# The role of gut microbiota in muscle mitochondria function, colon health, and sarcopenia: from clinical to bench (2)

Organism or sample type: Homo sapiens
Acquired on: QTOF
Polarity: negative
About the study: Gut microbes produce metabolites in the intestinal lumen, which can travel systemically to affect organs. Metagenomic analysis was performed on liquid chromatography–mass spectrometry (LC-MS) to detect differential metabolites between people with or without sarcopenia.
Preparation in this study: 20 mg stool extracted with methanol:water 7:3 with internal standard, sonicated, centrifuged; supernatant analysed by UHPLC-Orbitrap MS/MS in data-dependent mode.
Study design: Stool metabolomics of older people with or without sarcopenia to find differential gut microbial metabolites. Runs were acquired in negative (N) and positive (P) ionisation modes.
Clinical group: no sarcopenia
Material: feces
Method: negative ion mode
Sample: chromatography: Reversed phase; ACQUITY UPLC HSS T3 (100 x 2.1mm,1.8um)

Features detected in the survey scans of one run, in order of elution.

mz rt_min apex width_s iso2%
239.945 12.24 4.4e2 7 -
190.979 12.24 4.1e2 6 -
379.961 12.25 7.9e2 10 -
204.000 12.25 7.4e2 10 -
101.002 12.25 4.4e2 8 -
370.889 12.25 4.1e2 8 -
151.918 12.25 3.3e2 5 -
207.934 12.25 3.0e2 4 -
186.886 12.25 5.5e2 7 -
981.015 12.25 4.1e2 15 -
352.917 12.26 8.3e2 11 -
274.917 12.26 5.7e2 13 -
213.905 12.26 4.8e2 6 -
103.977 12.26 4.7e2 7 -
188.883 12.27 5.7e2 8 -
178.951 12.27 5.2e2 7 -
279.233 12.27 3.6e2 7 -
212.902 12.28 7.7e2 8 -
276.931 12.29 7.4e2 7 -
215.901 12.29 5.1e2 5 -
61.989 12.30 1.1e3 8 -
240.924 12.30 9.2e2 4 -
129.870 12.30 5.4e2 6 -
146.966 12.31 1.4e3 5 -
114.948 12.31 3.8e2 3 -
206.975 12.31 3.7e2 3 -
159.939 12.31 3.5e2 7 -
214.896 12.32 5.5e2 10 -
170.833 12.32 4.6e2 3 -
110.984 12.32 3.0e2 2 -
194.956 12.33 1.0e3 8 -
150.938 12.33 5.4e2 7 -
148.968 12.33 4.8e2 10 -
364.938 12.33 2.8e2 3 -
145.865 12.34 1.3e3 3 -
189.861 12.34 1.1e3 4 -
191.858 12.34 8.0e2 6 -
216.880 12.34 7.6e2 3 -
177.912 12.34 7.3e2 4 -
218.876 12.34 6.7e2 3 -
168.834 12.34 5.1e2 4 -
172.830 12.34 4.2e2 4 -
172.881 12.35 5.7e2 23 -
147.861 12.35 4.7e2 2 -
141.937 12.35 4.2e2 3 -
259.816 12.35 8.9e2 2 -
132.868 12.35 3.7e2 17 -
212.906 12.35 2.8e2 7 -
168.913 12.36 9.7e2 8 -
188.857 12.36 6.1e2 11 -
92.929 12.36 6.0e2 3 -
208.825 12.36 4.0e2 9 -
170.885 12.37 1.4e3 10 -
166.835 12.37 1.0e3 5 -
190.852 12.37 9.1e2 4 -
955.968 12.37 8.4e2 8 -
171.889 12.37 8.2e2 4 -
146.866 12.37 7.0e2 2 -
173.886 12.37 6.5e2 3 -
170.911 12.37 6.4e2 6 -
94.925 12.37 4.6e2 3 -
196.811 12.37 4.5e2 19 -
94.981 12.37 4.5e2 4 -
193.816 12.38 1.1e3 21 -
216.854 12.38 9.1e2 8 -
97.932 12.38 8.2e2 11 -
198.808 12.38 5.6e2 25 -
144.870 12.38 4.4e2 2 -
957.967 12.38 2.8e2 2 -
157.863 12.39 3.9e2 19 -
243.790 12.40 6.4e2 9 -
135.895 12.40 6.2e2 9 -
217.870 12.40 5.6e2 6 -
253.846 12.40 3.9e2 10 -
279.767 12.40 3.7e2 7 -
294.852 12.40 3.4e2 3 -
250.873 12.40 3.3e2 4 -
241.793 12.40 9.8e2 10 -
119.947 12.40 5.3e2 21 -
161.915 12.40 4.1e2 11 -
277.770 12.40 3.0e2 6 -
222.952 12.41 1.3e3 14 -
198.907 12.41 1.1e3 17 -
115.921 12.41 5.8e2 9 -
280.867 12.41 4.4e2 4 -
83.932 12.41 2.5e2 6 -
245.895 12.42 1.1e3 4 -
201.904 12.42 4.0e2 13 -
983.990 12.42 4.0e2 38 -
200.905 12.42 3.5e2 5 -
199.902 12.42 3.3e2 2 -
148.968 12.44 4.3e2 4 -
141.936 12.45 3.4e2 6 -
179.910 12.45 3.2e2 5 -
981.016 12.45 3.0e2 7 -
134.867 12.46 5.5e2 14 -
199.851 12.46 3.6e2 7 -
520.908 12.46 2.9e2 4 -
177.913 12.47 6.9e2 8 -
141.017 12.48 5.2e2 13 -
